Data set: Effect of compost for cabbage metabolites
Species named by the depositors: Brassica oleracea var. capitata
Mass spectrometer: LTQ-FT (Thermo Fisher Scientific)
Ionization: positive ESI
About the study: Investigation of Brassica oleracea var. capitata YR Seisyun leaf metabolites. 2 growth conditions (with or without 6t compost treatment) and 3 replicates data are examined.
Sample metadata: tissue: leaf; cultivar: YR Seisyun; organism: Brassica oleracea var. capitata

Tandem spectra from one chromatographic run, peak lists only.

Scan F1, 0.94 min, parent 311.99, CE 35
mz: [284.03, 246.08, 270.02, 248.07, 204.04, 283.19, 247.07, 206.05, 211.02, 269.33, 177.14, 210.07, 245.17, 179.10]
intensity: [100, 55, 49, 32, 18, 15, 15, 8, 7, 7, 6, 5, 5, 4]

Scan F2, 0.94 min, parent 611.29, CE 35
mz: [449.22, 398.27, 397.30, 448.24, 578.27, 450.20, 399.28, 195.06, 437.21, 366.25, 369.23, 436.24, 579.25, 368.26]
intensity: [100, 90, 42, 41, 30, 18, 14, 13, 13, 12, 9, 8, 7, 7]

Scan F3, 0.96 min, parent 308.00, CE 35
mz: [280.01, 244.00, 265.94, 202.05, 175.14, 209.15, 245.15, 208.13, 180.11, 238.08, 222.96, 216.11, 106.21]
intensity: [100, 73, 50, 22, 10, 9, 8, 8, 3, 2, 2, 1, 1]

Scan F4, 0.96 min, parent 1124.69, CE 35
mz: [1066.66, 1065.69, 1106.64, 1105.65, 995.61, 994.63, 1038.72, 1095.67, 1037.64, 1096.76, 863.43, 864.62, 1062.73, 948.67]
intensity: [100, 94, 25, 21, 8, 7, 4, 4, 4, 3, 3, 2, 2, 2]

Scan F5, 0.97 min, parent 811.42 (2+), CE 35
mz: [736.71, 680.23, 737.57, 788.57, 681.00, 1165.51, 1164.52, 722.83, 666.16, 793.68, 1222.55, 666.94, 1066.48, 1065.46]
intensity: [100, 41, 31, 19, 15, 14, 11, 11, 10, 7, 6, 6, 5, 4]

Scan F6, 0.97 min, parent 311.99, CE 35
mz: [284.01, 245.97, 269.93, 248.05, 203.95, 206.05, 247.10, 283.13, 211.16, 249.11, 177.01, 209.17, 210.18, 242.07]
intensity: [100, 60, 53, 33, 19, 12, 11, 9, 6, 5, 5, 5, 5, 4]

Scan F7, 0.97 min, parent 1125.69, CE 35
mz: [1067.66, 1066.70, 1107.63, 1106.62, 1066.06, 995.65, 996.67, 1097.72, 1039.58, 1096.55, 1038.67, 864.59, 1062.61, 899.62]
intensity: [100, 90, 28, 22, 17, 8, 6, 4, 4, 3, 3, 2, 2, 2]

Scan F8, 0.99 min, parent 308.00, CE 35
mz: [280.12, 244.02, 265.94, 202.08, 245.13, 175.01, 209.11, 208.09, 180.10, 237.99, 223.02, 216.15, 166.04, 195.12]
intensity: [100, 92, 52, 28, 14, 9, 9, 7, 4, 2, 2, 2, 1, 1]

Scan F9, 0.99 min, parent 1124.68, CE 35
mz: [1065.70, 1066.67, 1106.66, 1105.67, 994.59, 995.63, 1038.66, 1096.75, 1037.66, 1095.73, 863.43, 898.57, 899.69, 1062.78]
intensity: [100, 89, 23, 22, 8, 6, 4, 3, 3, 3, 2, 2, 2, 2]

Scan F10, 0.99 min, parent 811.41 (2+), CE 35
mz: [737.04, 736.33, 680.47, 679.83, 788.17, 1164.56, 1165.60, 722.68, 666.13, 793.16, 1065.54, 1066.51, 1221.50, 1222.54]
intensity: [100, 57, 46, 35, 26, 19, 19, 17, 14, 10, 9, 9, 7, 7]

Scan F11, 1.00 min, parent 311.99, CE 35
mz: [284.02, 270.00, 246.09, 248.12, 204.02, 247.11, 206.08, 211.10, 177.12, 283.15, 210.12, 249.13, 182.12, 245.24]
intensity: [100, 62, 54, 31, 19, 14, 10, 8, 8, 7, 5, 5, 4, 3]

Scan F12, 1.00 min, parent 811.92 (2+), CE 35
mz: [736.81, 680.27, 737.51, 788.63, 1165.58, 681.04, 666.64, 722.92, 794.17, 1222.59, 1066.50, 1164.53, 802.31, 1166.62]
intensity: [100, 48, 37, 24, 19, 19, 13, 13, 9, 8, 7, 7, 6, 6]

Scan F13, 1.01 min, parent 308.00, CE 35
mz: [279.99, 244.06, 265.96, 201.99, 245.13, 209.18, 208.13, 175.05, 180.12, 223.09, 216.04, 238.02, 239.95]
intensity: [100, 85, 53, 25, 11, 9, 8, 8, 3, 3, 2, 2, 1]

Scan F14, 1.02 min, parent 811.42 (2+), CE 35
mz: [736.60, 680.54, 679.79, 788.14, 1164.56, 737.43, 666.05, 1165.53, 723.05, 1065.48, 1221.60, 793.99, 722.43, 727.80]
intensity: [100, 30, 28, 20, 17, 16, 12, 9, 8, 7, 6, 5, 5, 5]

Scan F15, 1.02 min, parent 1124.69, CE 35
mz: [1066.60, 1065.65, 1105.68, 1106.64, 994.56, 995.72, 1095.65, 1038.65, 1096.66, 1037.65, 864.59, 863.49, 1061.70, 898.48]
intensity: [100, 94, 24, 23, 7, 6, 4, 4, 4, 3, 2, 2, 2, 1]

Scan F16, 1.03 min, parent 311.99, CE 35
mz: [284.03, 246.00, 269.97, 248.08, 204.03, 283.20, 247.09, 206.01, 269.15, 211.10, 177.02, 210.14, 249.20, 209.17]
intensity: [100, 64, 49, 32, 20, 19, 15, 10, 8, 6, 6, 5, 4, 3]

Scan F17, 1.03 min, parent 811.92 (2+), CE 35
mz: [737.13, 680.68, 789.00, 681.35, 737.92, 723.19, 1166.61, 1165.66, 679.83, 1067.55, 1222.65, 794.53, 666.99, 1164.44]
intensity: [100, 43, 24, 17, 16, 15, 13, 12, 9, 7, 6, 6, 6, 5]

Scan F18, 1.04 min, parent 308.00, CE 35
mz: [280.06, 244.04, 265.96, 202.01, 245.03, 175.06, 209.10, 208.07, 180.07, 223.11, 238.01, 216.09]
intensity: [100, 86, 49, 30, 11, 9, 7, 5, 4, 3, 3, 2]

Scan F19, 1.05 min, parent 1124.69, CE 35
mz: [1066.63, 1065.69, 1106.64, 1105.65, 995.58, 994.63, 1038.67, 1096.66, 1037.66, 1095.65, 863.51, 898.51, 864.56, 1062.71]
intensity: [100, 99, 27, 21, 8, 7, 4, 4, 3, 3, 3, 2, 2, 2]

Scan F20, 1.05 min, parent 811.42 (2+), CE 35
mz: [736.62, 680.10, 788.15, 1164.58, 666.17, 722.62, 681.02, 737.49, 1165.57, 1065.46, 1221.63, 793.27, 1222.57, 788.91]
intensity: [100, 43, 18, 15, 12, 11, 10, 10, 10, 7, 6, 6, 5, 5]

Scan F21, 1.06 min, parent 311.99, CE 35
mz: [284.02, 246.02, 269.87, 248.00, 204.00, 283.10, 247.01, 206.02, 245.26, 210.12, 177.09, 211.15, 248.98, 209.09]
intensity: [100, 54, 53, 30, 19, 15, 14, 9, 6, 5, 5, 5, 4, 4]

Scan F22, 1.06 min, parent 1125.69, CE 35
mz: [1066.56, 1067.62, 1107.66, 1106.69, 996.60, 995.62, 1038.68, 1039.73, 1097.67, 1096.61, 864.58, 1106.08, 865.51, 900.59]
intensity: [100, 89, 24, 21, 6, 5, 3, 3, 3, 3, 3, 2, 1, 1]

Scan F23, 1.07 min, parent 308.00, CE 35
mz: [280.06, 244.07, 265.98, 202.06, 245.04, 209.21, 208.10, 175.09, 216.06, 180.20, 238.07, 223.13]
intensity: [100, 89, 55, 27, 14, 9, 8, 8, 3, 3, 3, 2]

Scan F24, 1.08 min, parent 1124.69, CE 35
mz: [1066.66, 1065.68, 1106.66, 1105.66, 995.61, 994.56, 1096.64, 1038.67, 1095.68, 863.48, 1037.72, 864.58, 898.64, 949.60]
intensity: [100, 72, 26, 15, 6, 5, 4, 4, 3, 2, 2, 2, 1, 1]

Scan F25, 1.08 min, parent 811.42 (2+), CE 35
mz: [737.00, 736.27, 680.53, 679.82, 1164.52, 788.15, 722.68, 666.15, 1165.62, 793.27, 1065.56, 801.81, 1221.58, 1222.59]
intensity: [100, 92, 59, 46, 32, 32, 25, 21, 16, 15, 11, 11, 9, 8]

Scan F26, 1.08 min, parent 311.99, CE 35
mz: [284.06, 246.07, 269.96, 248.02, 247.11, 283.22, 203.93, 206.07, 269.14, 211.17, 177.13, 210.06, 249.16, 245.09]
intensity: [100, 59, 57, 32, 20, 19, 19, 9, 6, 6, 6, 5, 5, 5]

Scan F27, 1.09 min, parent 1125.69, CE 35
mz: [1067.65, 1066.69, 1107.66, 1106.61, 1065.96, 995.62, 996.65, 1039.64, 1097.72, 1096.64, 1038.65, 864.51, 865.56, 994.94]
intensity: [100, 92, 28, 22, 12, 8, 6, 5, 4, 4, 3, 2, 2, 2]

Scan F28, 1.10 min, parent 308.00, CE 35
mz: [280.02, 244.07, 265.95, 202.01, 245.14, 175.06, 209.16, 208.08, 180.15, 237.95, 223.07, 215.97]
intensity: [100, 90, 51, 29, 12, 9, 9, 7, 3, 3, 2, 2]

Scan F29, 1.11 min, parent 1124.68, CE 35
mz: [1066.64, 1065.65, 1106.60, 1105.66, 994.59, 995.64, 1096.61, 1038.65, 1037.64, 1095.64, 863.50, 864.56, 898.67, 1062.70]
intensity: [100, 98, 25, 23, 9, 8, 4, 4, 3, 3, 2, 2, 2, 2]

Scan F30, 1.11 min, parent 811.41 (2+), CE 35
mz: [737.07, 736.40, 680.12, 788.20, 722.72, 1164.49, 1165.58, 666.16, 681.00, 1222.72, 1221.58, 793.94, 1065.57, 801.81]
intensity: [100, 92, 88, 34, 25, 23, 21, 19, 18, 12, 11, 11, 10, 10]
